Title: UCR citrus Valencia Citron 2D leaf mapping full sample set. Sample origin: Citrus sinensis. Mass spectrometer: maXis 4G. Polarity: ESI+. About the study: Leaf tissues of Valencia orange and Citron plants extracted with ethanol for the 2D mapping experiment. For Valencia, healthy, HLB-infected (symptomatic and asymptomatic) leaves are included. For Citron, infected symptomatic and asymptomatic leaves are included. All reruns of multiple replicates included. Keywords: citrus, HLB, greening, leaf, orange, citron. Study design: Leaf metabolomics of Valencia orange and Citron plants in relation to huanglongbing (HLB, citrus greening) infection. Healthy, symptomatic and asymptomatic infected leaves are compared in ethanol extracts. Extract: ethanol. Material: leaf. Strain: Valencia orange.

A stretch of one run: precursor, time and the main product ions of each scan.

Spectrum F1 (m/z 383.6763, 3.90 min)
mz:383.6721 int:999 | mz:374.6728 int:145 | mz:260.1358 int:126 | mz:369.6735 int:101 | mz:203.0178 int:96 | mz:211.0972 int:90 | mz:216.1310 int:90 | mz:202.0871 int:85 | mz:369.1535 int:85 | mz:329.1281 int:82 | mz:167.1189 int:76 | mz:193.9970 int:76 | mz:375.6768 int:76 | mz:332.3275 int:74 | mz:225.0638 int:71 | mz:228.0472 int:71 | mz:252.0671 int:71 | mz:354.6786 int:71

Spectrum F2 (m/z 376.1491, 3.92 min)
mz:376.1451 int:999 | mz:130.0670 int:435 | mz:341.0273 int:197 | mz:206.0314 int:157 | mz:81.0346 int:148 | mz:336.0714 int:125 | mz:330.1104 int:121 | mz:362.1442 int:121 | mz:359.0396 int:116 | mz:170.0579 int:112 | mz:230.0267 int:107 | mz:339.1208 int:107 | mz:373.9955 int:90 | mz:276.0640 int:85 | mz:226.0535 int:81 | mz:224.9128 int:76 | mz:309.1084 int:76 | mz:299.0971 int:67

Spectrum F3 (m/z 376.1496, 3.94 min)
mz:376.1501 int:999 | mz:130.0650 int:146 | mz:149.1714 int:114 | mz:170.0540 int:98 | mz:212.9217 int:77 | mz:289.1027 int:77 | mz:279.0597 int:74 | mz:131.0673 int:69 | mz:168.9827 int:64 | mz:130.0313 int:61 | mz:177.0714 int:61 | mz:314.1363 int:61 | mz:362.1437 int:61 | mz:150.9718 int:58 | mz:207.0646 int:58 | mz:284.9259 int:58 | mz:286.0972 int:58 | mz:313.8406 int:58

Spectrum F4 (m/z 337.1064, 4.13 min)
mz:337.1067 int:999 | mz:145.0466 int:78 | mz:108.0902 int:73 | mz:202.1248 int:73 | mz:231.0276 int:73 | mz:107.0481 int:70 | mz:149.0601 int:68 | mz:314.0060 int:65 | mz:289.0042 int:63 | mz:316.1275 int:63 | mz:329.9945 int:63 | mz:133.0914 int:60 | mz:232.9486 int:60 | mz:234.9185 int:60 | mz:312.0182 int:60 | mz:202.0960 int:57 | mz:249.0536 int:57 | mz:290.8779 int:55

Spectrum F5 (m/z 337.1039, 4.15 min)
mz:337.1063 int:999 | mz:333.9258 int:80 | mz:213.0829 int:72 | mz:155.1049 int:59 | mz:254.9340 int:59 | mz:301.0729 int:57 | mz:313.0338 int:57 | mz:149.0636 int:55 | mz:310.9291 int:55 | mz:330.9932 int:55 | mz:270.8506 int:53 | mz:231.0121 int:51 | mz:178.0612 int:49 | mz:313.8725 int:49 | mz:331.9128 int:49 | mz:241.0564 int:47 | mz:309.0899 int:47 | mz:182.9820 int:45

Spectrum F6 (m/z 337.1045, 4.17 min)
mz:337.1064 int:999 | mz:177.0506 int:232 | mz:264.9305 int:114 | mz:293.1669 int:114 | mz:125.0652 int:100 | mz:224.9758 int:100 | mz:233.0776 int:96 | mz:235.0878 int:96 | mz:329.2081 int:96 | mz:212.0541 int:92 | mz:246.0424 int:85 | mz:151.1114 int:81 | mz:167.9796 int:81 | mz:125.9829 int:74 | mz:182.0431 int:70 | mz:246.9454 int:70 | mz:200.9223 int:66 | mz:243.0164 int:66

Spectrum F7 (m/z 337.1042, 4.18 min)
mz:337.1057 int:999 | mz:272.9683 int:118 | mz:177.9997 int:115 | mz:158.9554 int:100 | mz:228.8717 int:100 | mz:317.0570 int:100 | mz:328.2474 int:100 | mz:213.9820 int:96 | mz:285.0827 int:89 | mz:306.9238 int:89 | mz:137.0966 int:85 | mz:269.8925 int:85 | mz:231.9339 int:81 | mz:316.1324 int:81 | mz:178.0581 int:78 | mz:269.0771 int:78 | mz:289.0233 int:78 | mz:245.0026 int:74

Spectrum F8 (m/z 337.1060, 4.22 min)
mz:337.1043 int:999 | mz:177.0556 int:87 | mz:206.9576 int:81 | mz:177.9782 int:65 | mz:316.9423 int:63 | mz:299.0645 int:61 | mz:280.9906 int:59 | mz:323.1169 int:59 | mz:154.0485 int:54 | mz:155.1070 int:54 | mz:216.0655 int:54 | mz:256.8551 int:54 | mz:271.9150 int:50 | mz:105.0388 int:48 | mz:297.0148 int:48 | mz:278.0459 int:46 | mz:331.2193 int:46 | mz:216.9277 int:44

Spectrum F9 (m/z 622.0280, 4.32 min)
mz:622.0270 int:999 | mz:539.9985 int:147 | mz:176.0728 int:122 | mz:247.9379 int:122 | mz:228.9084 int:115 | mz:393.9734 int:115 | mz:251.9217 int:108 | mz:331.9443 int:108 | mz:416.9552 int:93 | mz:145.0310 int:90 | mz:198.9335 int:90 | mz:556.9886 int:90 | mz:244.9213 int:86 | mz:369.9563 int:86 | mz:477.4755 int:86 | mz:224.9841 int:83 | mz:245.9352 int:83 | mz:255.8949 int:83

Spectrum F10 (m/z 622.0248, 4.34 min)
mz:622.0293 int:999 | mz:243.9410 int:146 | mz:496.0080 int:131 | mz:367.9958 int:95 | mz:247.9357 int:92 | mz:292.9273 int:90 | mz:449.8808 int:90 | mz:191.0371 int:79 | mz:486.9246 int:69 | mz:142.0128 int:64 | mz:254.9219 int:64 | mz:332.8174 int:64 | mz:480.4593 int:64 | mz:414.9586 int:61 | mz:472.7617 int:61 | mz:520.0024 int:61 | mz:539.9936 int:61 | mz:372.0684 int:59

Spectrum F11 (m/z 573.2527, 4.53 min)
mz:573.2476 int:999 | mz:115.0397 int:129 | mz:424.3741 int:120 | mz:353.0506 int:100 | mz:386.0302 int:91 | mz:317.0378 int:87 | mz:397.8137 int:81 | mz:410.8322 int:81 | mz:499.0403 int:65 | mz:276.9966 int:55 | mz:497.8659 int:55 | mz:507.9944 int:52 | mz:549.9722 int:52 | mz:473.4851 int:49 | mz:309.1016 int:45 | mz:343.1393 int:36

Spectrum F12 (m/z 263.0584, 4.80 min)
mz:263.0600 int:999 | mz:193.9806 int:177 | mz:208.0724 int:142 | mz:143.0358 int:135 | mz:202.1539 int:127 | mz:234.9818 int:127 | mz:109.0908 int:119 | mz:222.2087 int:115 | mz:226.0428 int:115 | mz:172.9527 int:111 | mz:223.0755 int:111 | mz:209.0045 int:108 | mz:258.0518 int:108 | mz:195.0094 int:104 | mz:220.9947 int:104 | mz:261.1122 int:104 | mz:149.0553 int:96 | mz:180.9348 int:96

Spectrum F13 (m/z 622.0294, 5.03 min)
mz:622.0309 int:999 | mz:255.1259 int:159 | mz:290.9352 int:117 | mz:517.3826 int:106 | mz:558.0217 int:96 | mz:254.9249 int:92 | mz:537.2689 int:92 | mz:352.9576 int:89 | mz:408.2918 int:89 | mz:533.9508 int:89 | mz:357.9688 int:85 | mz:539.9955 int:85 | mz:511.1381 int:81 | mz:147.9543 int:78 | mz:347.0402 int:78 | mz:413.8834 int:78 | mz:212.8923 int:74 | mz:245.9411 int:71

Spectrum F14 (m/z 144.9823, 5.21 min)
mz:121.9659 int:999 | mz:144.9806 int:783 | mz:131.9635 int:307 | mz:133.9589 int:140 | mz:103.9539 int:82 | mz:85.9622 int:78 | mz:100.0461 int:59 | mz:131.9392 int:59 | mz:123.0043 int:55

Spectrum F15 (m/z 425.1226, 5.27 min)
mz:425.1238 int:999 | mz:395.0733 int:453 | mz:410.1112 int:107 | mz:403.1606 int:101 | mz:379.0729 int:99 | mz:396.0805 int:92 | mz:404.1312 int:65 | mz:403.1327 int:63 | mz:411.1243 int:53 | mz:295.1647 int:43 | mz:321.0319 int:37 | mz:357.0603 int:37 | mz:117.9977 int:36 | mz:281.1816 int:32 | mz:152.9785 int:31 | mz:365.1002 int:24 | mz:197.0178 int:19 | mz:216.8657 int:19

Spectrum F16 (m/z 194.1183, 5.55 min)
mz:194.1199 int:999 | mz:107.9602 int:324 | mz:151.9489 int:174 | mz:133.0856 int:154 | mz:151.0579 int:154 | mz:153.9474 int:150 | mz:167.0893 int:146 | mz:179.0916 int:138 | mz:151.0744 int:129 | mz:109.9574 int:105 | mz:133.0621 int:105 | mz:186.9337 int:105 | mz:189.9720 int:97 | mz:169.9635 int:85 | mz:170.9850 int:85 | mz:152.9465 int:81 | mz:148.9745 int:44

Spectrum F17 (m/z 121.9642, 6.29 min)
mz:121.9656 int:999 | mz:89.0124 int:111 | mz:80.9298 int:93 | mz:113.9661 int:93 | mz:98.9464 int:55

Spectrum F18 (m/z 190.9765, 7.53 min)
mz:149.9501 int:999 | mz:167.9641 int:654 | mz:105.9619 int:506 | mz:106.9672 int:214 | mz:169.9509 int:185 | mz:84.9563 int:152 | mz:98.9752 int:152 | mz:123.9736 int:152 | mz:135.0610 int:132 | mz:148.0449 int:123 | mz:152.9776 int:119 | mz:180.9506 int:115 | mz:102.9460 int:111 | mz:162.0105 int:111 | mz:107.0837 int:103 | mz:139.9710 int:103 | mz:152.0780 int:90 | mz:160.0837 int:90

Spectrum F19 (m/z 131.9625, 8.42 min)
mz:121.9654 int:999 | mz:107.9452 int:100 | mz:123.9650 int:81

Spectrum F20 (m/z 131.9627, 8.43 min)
mz:121.9646 int:999 | mz:131.9640 int:251 | mz:103.9450 int:81 | mz:122.0246 int:68 | mz:82.9782 int:63 | mz:107.9574 int:61 | mz:102.8896 int:35

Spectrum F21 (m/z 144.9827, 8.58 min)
mz:121.9664 int:999 | mz:144.9830 int:562 | mz:131.9617 int:342 | mz:123.9659 int:90 | mz:122.9698 int:30

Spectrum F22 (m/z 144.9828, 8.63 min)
mz:121.9664 int:999 | mz:144.9830 int:621 | mz:131.9626 int:346 | mz:123.9642 int:127 | mz:133.9560 int:32

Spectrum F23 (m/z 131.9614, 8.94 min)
mz:121.9660 int:999 | mz:131.9628 int:303 | mz:107.9396 int:102 | mz:123.9629 int:93 | mz:121.9322 int:75 | mz:125.9608 int:59 | mz:116.9969 int:55

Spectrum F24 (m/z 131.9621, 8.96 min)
mz:121.9647 int:999 | mz:131.9617 int:351 | mz:122.9783 int:84 | mz:98.9853 int:65 | mz:113.9612 int:54

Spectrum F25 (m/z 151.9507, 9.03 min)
mz:107.9594 int:999 | mz:134.9564 int:258 | mz:106.9670 int:220 | mz:132.9538 int:181 | mz:146.9402 int:177 | mz:105.9475 int:164 | mz:133.9534 int:138 | mz:107.9296 int:125 | mz:140.0281 int:112 | mz:128.0199 int:99 | mz:109.9412 int:73 | mz:123.9484 int:47

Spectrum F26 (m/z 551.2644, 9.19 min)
mz:551.2649 int:999 | mz:549.2446 int:118 | mz:473.2645 int:62 | mz:407.2275 int:46 | mz:363.1416 int:44 | mz:430.1975 int:44 | mz:533.2518 int:42 | mz:421.2256 int:40 | mz:451.2431 int:40 | mz:470.9856 int:39 | mz:533.1914 int:39 | mz:537.2535 int:38 | mz:463.0338 int:36 | mz:197.1009 int:35 | mz:480.2476 int:35 | mz:463.2081 int:34 | mz:435.2025 int:32 | mz:461.2290 int:32

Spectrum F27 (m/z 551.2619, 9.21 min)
mz:551.2652 int:999 | mz:549.2512 int:127 | mz:482.8167 int:99 | mz:369.8656 int:87 | mz:478.2487 int:84 | mz:418.1597 int:76 | mz:272.1237 int:74 | mz:325.9798 int:69 | mz:224.1339 int:61 | mz:354.0412 int:61 | mz:405.2115 int:61 | mz:437.0197 int:61 | mz:462.1191 int:61 | mz:224.9948 int:59 | mz:367.1681 int:59 | mz:388.2126 int:59 | mz:443.9106 int:59 | mz:451.2435 int:59

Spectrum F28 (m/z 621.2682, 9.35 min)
mz:621.2724 int:999 | mz:593.2853 int:95 | mz:547.2369 int:72 | mz:594.2849 int:51 | mz:433.2087 int:48 | mz:549.2457 int:47 | mz:447.2124 int:46 | mz:475.2413 int:37 | mz:446.2034 int:35 | mz:519.2410 int:34 | mz:445.1963 int:31 | mz:459.1812 int:31 | mz:540.0058 int:28 | mz:391.2361 int:27 | mz:432.1959 int:26 | mz:446.2352 int:26 | mz:419.1941 int:25 | mz:548.2523 int:25

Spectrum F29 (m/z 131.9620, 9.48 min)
mz:121.9661 int:999 | mz:131.9596 int:431 | mz:123.9630 int:123 | mz:103.9406 int:51 | mz:103.9535 int:43 | mz:107.9443 int:41 | mz:89.9319 int:33

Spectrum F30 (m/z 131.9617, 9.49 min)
mz:121.9648 int:999 | mz:131.9624 int:277 | mz:103.9521 int:95 | mz:123.9616 int:49 | mz:107.9355 int:32

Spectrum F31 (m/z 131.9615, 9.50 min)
mz:121.9667 int:999 | mz:131.9620 int:157 | mz:103.9436 int:91 | mz:103.9584 int:84 | mz:117.9359 int:60 | mz:108.9131 int:54 | mz:123.9708 int:53 | mz:105.9423 int:47

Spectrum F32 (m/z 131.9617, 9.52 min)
mz:121.9660 int:999 | mz:131.9643 int:221 | mz:123.9565 int:74 | mz:109.0298 int:69 | mz:117.9340 int:46 | mz:103.9445 int:38 | mz:107.9546 int:32

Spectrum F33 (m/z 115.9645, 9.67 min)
mz:91.9990 int:999 | mz:92.9996 int:838 | mz:101.0059 int:772 | mz:115.9667 int:272 | mz:105.0086 int:244 | mz:102.9409 int:172 | mz:74.9869 int:144 | mz:102.0057 int:133 | mz:104.0095 int:128 | mz:89.0714 int:105 | mz:105.9429 int:94 | mz:82.9913 int:72

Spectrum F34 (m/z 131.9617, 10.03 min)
mz:121.9662 int:999 | mz:131.9632 int:309 | mz:89.0011 int:63 | mz:123.9676 int:53 | mz:103.9471 int:37 | mz:107.9397 int:33 | mz:100.9440 int:32

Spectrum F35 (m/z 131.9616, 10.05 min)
mz:121.9661 int:999 | mz:131.9638 int:203 | mz:123.9635 int:89 | mz:111.0233 int:32 | mz:107.9415 int:31

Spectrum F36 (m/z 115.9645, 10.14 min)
mz:91.9990 int:999 | mz:92.9997 int:331 | mz:101.0014 int:311 | mz:102.0055 int:186 | mz:82.9927 int:181 | mz:111.0100 int:100 | mz:100.9665 int:80 | mz:113.0147 int:55

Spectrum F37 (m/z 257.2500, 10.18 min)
mz:257.2484 int:999 | mz:239.2346 int:175 | mz:203.1666 int:145 | mz:145.1203 int:141 | mz:103.0754 int:130 | mz:175.9458 int:119 | mz:217.1208 int:119 | mz:85.0284 int:100 | mz:237.2243 int:100 | mz:243.0491 int:97 | mz:83.0658 int:93 | mz:83.0856 int:85 | mz:226.0871 int:85 | mz:101.0601 int:78 | mz:156.8680 int:71 | mz:212.1432 int:71 | mz:85.1014 int:67 | mz:159.1375 int:67

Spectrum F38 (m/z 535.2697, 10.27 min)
mz:535.2712 int:999 | mz:447.2197 int:195 | mz:435.2546 int:95 | mz:434.2465 int:83 | mz:419.2274 int:75 | mz:507.2790 int:67 | mz:420.2183 int:51 | mz:434.2069 int:40 | mz:508.2722 int:38 | mz:433.2057 int:34 | mz:406.2179 int:32 | mz:306.1113 int:31 | mz:360.1478 int:30 | mz:506.2245 int:30 | mz:194.0712 int:29 | mz:403.1953 int:29 | mz:405.2109 int:29 | mz:463.3018 int:28

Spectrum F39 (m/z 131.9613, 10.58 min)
mz:121.9660 int:999 | mz:131.9617 int:224 | mz:123.9642 int:39

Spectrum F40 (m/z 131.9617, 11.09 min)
mz:121.9661 int:999 | mz:131.9610 int:290 | mz:107.9437 int:39

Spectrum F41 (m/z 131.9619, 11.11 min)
mz:121.9667 int:999 | mz:131.9612 int:267 | mz:123.9646 int:79

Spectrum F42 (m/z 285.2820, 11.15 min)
mz:285.2811 int:999 | mz:121.0983 int:135 | mz:89.0575 int:128 | mz:80.9500 int:121 | mz:231.1743 int:114 | mz:95.0888 int:107 | mz:84.9258 int:97 | mz:170.0576 int:97 | mz:221.8613 int:97 | mz:242.8895 int:93 | mz:245.1508 int:93 | mz:229.2315 int:90 | mz:283.2371 int:90 | mz:148.1211 int:83 | mz:85.1015 int:76 | mz:83.0492 int:73 | mz:202.1884 int:69 | mz:245.8794 int:66

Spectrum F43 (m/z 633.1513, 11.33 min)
mz:633.1469 int:999 | mz:283.0912 int:125 | mz:373.1013 int:86 | mz:119.9866 int:71 | mz:300.0854 int:71 | mz:522.1421 int:71 | mz:285.9999 int:68 | mz:368.8459 int:68 | mz:203.9564 int:62 | mz:207.0269 int:62 | mz:564.7906 int:59 | mz:299.0627 int:56 | mz:405.0237 int:56 | mz:166.9425 int:53 | mz:223.0607 int:36 | mz:518.2743 int:33

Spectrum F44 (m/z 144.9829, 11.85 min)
mz:121.9668 int:999 | mz:144.9832 int:536 | mz:131.9623 int:367 | mz:123.9660 int:119 | mz:133.9607 int:40

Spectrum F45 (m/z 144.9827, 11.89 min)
mz:121.9667 int:999 | mz:144.9828 int:569 | mz:131.9615 int:284 | mz:123.9652 int:110

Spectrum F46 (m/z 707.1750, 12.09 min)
mz:707.1714 int:999 | mz:360.0246 int:64 | mz:299.0471 int:63 | mz:296.1046 int:45 | mz:297.0832 int:45 | mz:400.9753 int:43 | mz:579.7617 int:39 | mz:485.7613 int:36 | mz:211.0417 int:34 | mz:235.1090 int:34 | mz:333.1992 int:34 | mz:336.1891 int:34 | mz:343.0162 int:34 | mz:372.0859 int:33 | mz:374.0864 int:33 | mz:209.0306 int:31 | mz:249.9558 int:31 | mz:371.1095 int:31

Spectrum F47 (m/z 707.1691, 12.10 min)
mz:707.1710 int:999 | mz:373.1003 int:41 | mz:372.1051 int:37 | mz:490.0085 int:36 | mz:355.0685 int:34 | mz:301.0631 int:32 | mz:669.0443 int:32 | mz:705.5037 int:32 | mz:343.7100 int:30 | mz:447.1079 int:28 | mz:223.0611 int:27 | mz:516.3959 int:26 | mz:412.3100 int:25 | mz:227.0549 int:24 | mz:225.0696 int:23 | mz:295.9428 int:23 | mz:299.0820 int:23 | mz:446.1254 int:23

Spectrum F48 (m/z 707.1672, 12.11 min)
mz:707.1698 int:999 | mz:371.0905 int:105 | mz:368.7662 int:96 | mz:445.1346 int:96 | mz:705.4866 int:96 | mz:705.6296 int:96 | mz:618.7979 int:93 | mz:555.7012 int:89 | mz:705.4399 int:86 | mz:179.0710 int:83 | mz:447.1279 int:83 | mz:90.9751 int:77 | mz:550.8212 int:77 | mz:431.0868 int:73 | mz:207.0268 int:70 | mz:298.0851 int:70 | mz:201.0135 int:67 | mz:237.9803 int:67

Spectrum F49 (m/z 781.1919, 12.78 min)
mz:781.1945 int:999 | mz:371.1035 int:93 | mz:373.0986 int:83 | mz:372.1105 int:62 | mz:357.0647 int:51 | mz:445.1212 int:46 | mz:326.9937 int:36 | mz:446.1031 int:36 | mz:207.0314 int:34 | mz:299.0628 int:33 | mz:94.0498 int:28 | mz:208.0294 int:28 | mz:439.2230 int:28 | mz:225.0649 int:26 | mz:313.9713 int:26 | mz:779.4805 int:26 | mz:266.9941 int:23 | mz:568.6746 int:23

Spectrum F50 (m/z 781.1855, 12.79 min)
mz:781.1918 int:999 | mz:373.0990 int:72 | mz:299.0576 int:59 | mz:371.0976 int:51 | mz:372.1053 int:50 | mz:447.1193 int:42 | mz:654.4758 int:39 | mz:779.5059 int:39 | mz:167.0569 int:37 | mz:470.3193 int:36 | mz:287.9856 int:35 | mz:505.1093 int:33 | mz:520.7659 int:33 | mz:604.3073 int:33 | mz:300.0623 int:32 | mz:356.0583 int:32 | mz:359.0171 int:32 | mz:444.6978 int:32

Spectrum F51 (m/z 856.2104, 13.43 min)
mz:856.2035 int:999 | mz:373.0970 int:250 | mz:371.0975 int:226 | mz:355.0669 int:190 | mz:447.1239 int:173 | mz:357.0743 int:168 | mz:299.0619 int:131 | mz:360.0311 int:124 | mz:356.0667 int:107 | mz:281.0483 int:100 | mz:854.2379 int:100 | mz:372.1069 int:83 | mz:445.1231 int:83 | mz:227.0352 int:73 | mz:206.0467 int:70 | mz:285.0209 int:70 | mz:819.9031 int:70 | mz:210.0266 int:68

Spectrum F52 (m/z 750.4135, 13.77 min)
mz:709.3826 int:999 | mz:710.3860 int:359 | mz:711.3749 int:354 | mz:695.3502 int:185 | mz:712.3913 int:134 | mz:693.3608 int:123 | mz:487.1789 int:101 | mz:269.0993 int:89 | mz:331.1555 int:84 | mz:447.1530 int:81 | mz:219.0944 int:72 | mz:472.1573 int:70 | mz:521.2298 int:53 | mz:711.2996 int:49 | mz:640.2844 int:45 | mz:710.0724 int:45 | mz:714.4128 int:45 | mz:239.0938 int:44

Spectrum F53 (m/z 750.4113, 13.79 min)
mz:709.3804 int:999 | mz:711.3824 int:599 | mz:710.3824 int:598 | mz:693.3523 int:191 | mz:695.3500 int:185 | mz:712.3857 int:174 | mz:694.3531 int:126 | mz:331.1504 int:97 | mz:713.3826 int:79 | mz:173.1343 int:74 | mz:219.0921 int:60 | mz:333.0710 int:57 | mz:313.0326 int:56 | mz:711.4649 int:51 | mz:175.1034 int:50 | mz:649.0294 int:45 | mz:489.1967 int:44 | mz:387.2019 int:41

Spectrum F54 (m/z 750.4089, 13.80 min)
mz:709.3826 int:999 | mz:710.3854 int:526 | mz:711.3813 int:329 | mz:712.3865 int:156 | mz:693.3500 int:60 | mz:695.3505 int:54 | mz:331.1485 int:46 | mz:315.0585 int:38 | mz:487.1850 int:36

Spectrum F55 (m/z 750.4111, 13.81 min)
mz:709.3835 int:999 | mz:711.3836 int:415 | mz:710.3884 int:381 | mz:712.3855 int:168 | mz:693.3490 int:86 | mz:694.3517 int:53 | mz:695.3372 int:45 | mz:713.3965 int:36

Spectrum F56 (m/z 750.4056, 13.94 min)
mz:709.3853 int:999 | mz:710.3923 int:330 | mz:711.3846 int:250 | mz:693.3442 int:191 | mz:219.0944 int:138 | mz:331.1395 int:84 | mz:712.3854 int:71 | mz:269.1009 int:68 | mz:694.3442 int:64 | mz:471.1513 int:60 | mz:369.1973 int:59 | mz:637.2867 int:57 | mz:251.0561 int:52 | mz:713.3839 int:51 | mz:489.1601 int:49 | mz:639.3122 int:43 | mz:655.3449 int:41 | mz:353.1308 int:39

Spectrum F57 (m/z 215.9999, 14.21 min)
mz:173.9875 int:999 | mz:216.0001 int:300 | mz:87.9741 int:281 | mz:174.0732 int:186 | mz:200.0647 int:127 | mz:130.9652 int:123 | mz:151.0181 int:118 | mz:173.9612 int:114 | mz:193.0224 int:100 | mz:177.9924 int:95 | mz:213.1455 int:95 | mz:80.9480 int:91 | mz:167.1200 int:91 | mz:191.9911 int:91 | mz:193.9947 int:91 | mz:164.9892 int:77 | mz:174.9841 int:77 | mz:207.9916 int:77

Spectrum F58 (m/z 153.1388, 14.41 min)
mz:153.1390 int:999 | mz:110.0731 int:95

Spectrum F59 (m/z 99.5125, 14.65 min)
mz:97.0097 int:999 | mz:88.0040 int:364 | mz:78.9982 int:134 | mz:98.0079 int:107 | mz:97.0768 int:45 | mz:87.0042 int:40 | mz:83.9964 int:31

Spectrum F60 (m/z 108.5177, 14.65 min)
mz:98.0144 int:999 | mz:97.0115 int:325 | mz:106.0163 int:142 | mz:98.9518 int:117

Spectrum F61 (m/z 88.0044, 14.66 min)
mz:77.4995 int:999

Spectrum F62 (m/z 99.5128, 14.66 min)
mz:97.0098 int:999 | mz:88.0056 int:873 | mz:98.0085 int:416 | mz:89.0016 int:250 | mz:79.0003 int:248 | mz:96.9616 int:34

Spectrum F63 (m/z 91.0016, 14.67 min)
mz:88.0045 int:999 | mz:89.0019 int:408 | mz:78.9988 int:307 | mz:79.9996 int:60 | mz:91.0028 int:56 | mz:83.9976 int:37 | mz:88.1108 int:32

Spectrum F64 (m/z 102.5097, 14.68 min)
mz:91.0019 int:999 | mz:88.0232 int:805 | mz:100.0055 int:526 | mz:79.0198 int:372 | mz:86.9930 int:243 | mz:92.0020 int:224 | mz:81.9927 int:148 | mz:92.0456 int:126 | mz:82.9798 int:123 | mz:89.0241 int:105 | mz:94.0120 int:98 | mz:90.0007 int:95 | mz:97.0237 int:86 | mz:82.9945 int:80 | mz:98.0042 int:77 | mz:99.0026 int:74 | mz:82.9298 int:71

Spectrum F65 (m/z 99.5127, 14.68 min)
mz:89.0039 int:999 | mz:98.0070 int:746 | mz:97.0093 int:639 | mz:90.9448 int:453 | mz:87.9840 int:426 | mz:88.0015 int:386 | mz:90.0024 int:320

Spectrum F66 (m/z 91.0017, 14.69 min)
mz:88.0041 int:999 | mz:89.0028 int:333 | mz:78.9994 int:239 | mz:76.0167 int:81 | mz:87.9388 int:67 | mz:88.0256 int:67 | mz:79.9935 int:64 | mz:86.9974 int:59 | mz:88.0526 int:39 | mz:87.9053 int:37

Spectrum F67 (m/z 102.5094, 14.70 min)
mz:88.0238 int:999 | mz:91.0020 int:476 | mz:79.0179 int:324 | mz:92.0002 int:283 | mz:97.0279 int:228 | mz:81.9970 int:131 | mz:100.0084 int:80 | mz:100.0301 int:57 | mz:91.0315 int:48 | mz:92.9989 int:48 | mz:92.9495 int:36

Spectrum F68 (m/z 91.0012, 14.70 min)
mz:88.0059 int:999 | mz:89.0015 int:591 | mz:86.9991 int:231 | mz:85.0257 int:224 | mz:78.9945 int:197 | mz:88.0235 int:184 | mz:84.9922 int:163 | mz:76.0166 int:150 | mz:91.0003 int:129 | mz:88.1181 int:116 | mz:83.9947 int:102

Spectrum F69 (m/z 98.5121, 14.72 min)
mz:96.0098 int:999 | mz:87.0037 int:905 | mz:97.0106 int:528 | mz:95.0111 int:104 | mz:78.0002 int:94 | mz:88.0261 int:82 | mz:88.9527 int:82

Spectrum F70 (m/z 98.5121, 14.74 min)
mz:87.0034 int:999 | mz:96.0082 int:618 | mz:88.0043 int:265 | mz:86.0072 int:171 | mz:90.9478 int:137 | mz:84.9946 int:75 | mz:78.0042 int:67 | mz:87.1060 int:61 | mz:81.9587 int:59 | mz:78.9991 int:57 | mz:96.9903 int:57 | mz:92.9981 int:51 | mz:79.0100 int:49 | mz:97.0067 int:47 | mz:81.9977 int:43

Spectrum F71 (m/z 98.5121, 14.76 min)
mz:87.0037 int:999 | mz:96.0091 int:607 | mz:88.0041 int:264 | mz:78.0015 int:205 | mz:97.0092 int:158 | mz:77.0010 int:79 | mz:94.9297 int:65 | mz:87.9667 int:59 | mz:95.0123 int:59 | mz:96.0639 int:56

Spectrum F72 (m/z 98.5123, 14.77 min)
mz:87.0033 int:999 | mz:96.0094 int:422 | mz:77.9983 int:165 | mz:82.9949 int:92 | mz:97.0122 int:90 | mz:88.0053 int:76 | mz:96.1033 int:36 | mz:95.9736 int:33 | mz:90.9502 int:32

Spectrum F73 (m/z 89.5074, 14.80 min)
mz:87.0043 int:999 | mz:77.9986 int:171 | mz:86.0053 int:77 | mz:88.0046 int:53

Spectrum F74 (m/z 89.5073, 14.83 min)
mz:87.0041 int:999 | mz:77.9989 int:122 | mz:86.0065 int:52
